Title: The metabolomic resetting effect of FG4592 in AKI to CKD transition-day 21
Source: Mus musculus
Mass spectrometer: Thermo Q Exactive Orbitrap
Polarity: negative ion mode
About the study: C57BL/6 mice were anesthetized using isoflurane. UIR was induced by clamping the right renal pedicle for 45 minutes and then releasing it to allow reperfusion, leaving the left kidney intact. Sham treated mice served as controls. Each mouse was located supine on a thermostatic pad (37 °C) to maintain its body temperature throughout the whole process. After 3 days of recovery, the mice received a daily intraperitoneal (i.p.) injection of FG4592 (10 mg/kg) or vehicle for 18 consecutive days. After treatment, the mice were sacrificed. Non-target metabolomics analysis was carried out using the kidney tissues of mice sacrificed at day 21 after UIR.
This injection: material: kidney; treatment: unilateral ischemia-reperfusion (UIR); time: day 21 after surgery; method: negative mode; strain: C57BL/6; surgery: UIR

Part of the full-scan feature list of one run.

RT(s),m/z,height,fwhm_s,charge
31,305.249,6.8e5,3,-
31,102.055,6.5e5,3,-
31,88.039,5.3e5,4,-
31,255.073,5.1e5,3,-
31,112.050,4.9e5,3,-
31,283.265,4.0e5,3,-
31,99.924,3.1e5,3,-
31,146.024,2.8e5,4,-
31,279.233,2.8e5,3,-
31,227.077,2.6e5,6,-
31,198.032,2.5e5,6,-
31,209.066,2.2e5,4,-
31,128.070,2.2e5,3,-
31,379.235,2.1e5,3,-
31,131.089,2.1e5,4,-
31,163.060,1.9e5,19,-
31,94.979,1.5e5,3,-
31,303.233,1.3e5,3,-
31,151.014,1.3e5,4,-
31,327.218,1.0e5,4,-
31,233.154,1.0e5,3,-
31,297.120,9.6e4,9,-
31,446.970,9.2e4,3,-
31,200.029,9.1e4,4,-
31,287.089,9.1e4,9,-
31,333.229,8.8e4,4,-
31,293.213,7.9e4,3,-
31,147.019,7.4e4,9,-
31,211.061,7.3e4,8,-
31,239.077,6.9e4,48,-
31,185.081,6.5e4,6,-
31,253.218,6.5e4,3,-
31,158.060,6.1e4,4,-
31,169.086,5.6e4,4,-
31,247.134,5.6e4,6,-
31,169.061,5.2e4,6,-
32,271.228,8.1e5,3,-
32,135.893,7.4e5,4,-
32,269.213,4.7e5,4,-
32,117.927,4.5e5,31,-
32,148.043,4.3e5,8,-
32,118.050,4.0e5,9,-
32,132.899,3.1e5,4,-
32,297.244,2.5e5,3,-
32,137.891,2.4e5,4,-
32,151.060,2.4e5,29,-
32,144.922,2.3e5,3,-
32,151.039,2.2e5,15,-
32,144.044,2.1e5,27,-
32,163.039,1.9e5,4,-
32,285.077,1.9e5,48,-
32,136.039,1.9e5,14,-
32,277.145,1.5e5,4,-
32,147.044,1.5e5,4,-
32,193.050,1.5e5,11,-
32,192.066,1.3e5,4,-
32,221.081,1.3e5,4,-
32,327.234,1.2e5,3,-
32,161.913,1.1e5,4,-
32,160.039,1.0e5,20,-
32,174.022,9.2e4,4,-
32,165.055,8.5e4,43,-
32,162.055,8.3e4,4,-
32,138.889,8.1e4,4,-
32,178.086,8.0e4,4,-
32,197.066,8.0e4,19,-
32,112.039,7.8e4,8,-
32,131.071,7.1e4,4,-
32,199.097,6.7e4,4,-
32,139.050,6.7e4,13,-
32,208.097,6.4e4,4,-
32,223.082,5.8e4,6,-
32,154.946,5.6e4,29,-
32,225.113,5.6e4,4,-
34,125.034,4.0e5,23,-
34,114.933,1.6e5,34,-
34,115.039,1.5e5,53,-
34,140.985,1.4e5,8,-
34,129.054,1.0e5,8,-
34,181.050,9.6e4,39,-
34,155.045,8.2e4,18,-
34,161.035,5.3e4,23,-
35,174.955,3.8e5,43,-
35,158.977,3.4e5,35,-
35,146.081,7.6e4,16,-
37,87.007,3.1e5,8,-
37,137.034,1.4e5,43,-
38,144.065,2.3e5,10,-
38,187.050,4.3e4,16,-
38,100.003,3.8e4,24,-
40,110.023,9.2e4,37,-
40,112.014,7.2e4,37,-
40,287.166,4.2e4,40,-
40,152.045,4.0e4,8,-
41,215.009,5.7e5,40,-
41,192.911,4.5e5,32,-
41,196.903,3.7e5,32,-
41,137.023,3.5e5,8,-
41,124.039,3.2e5,20,-
41,126.030,2.6e5,14,-
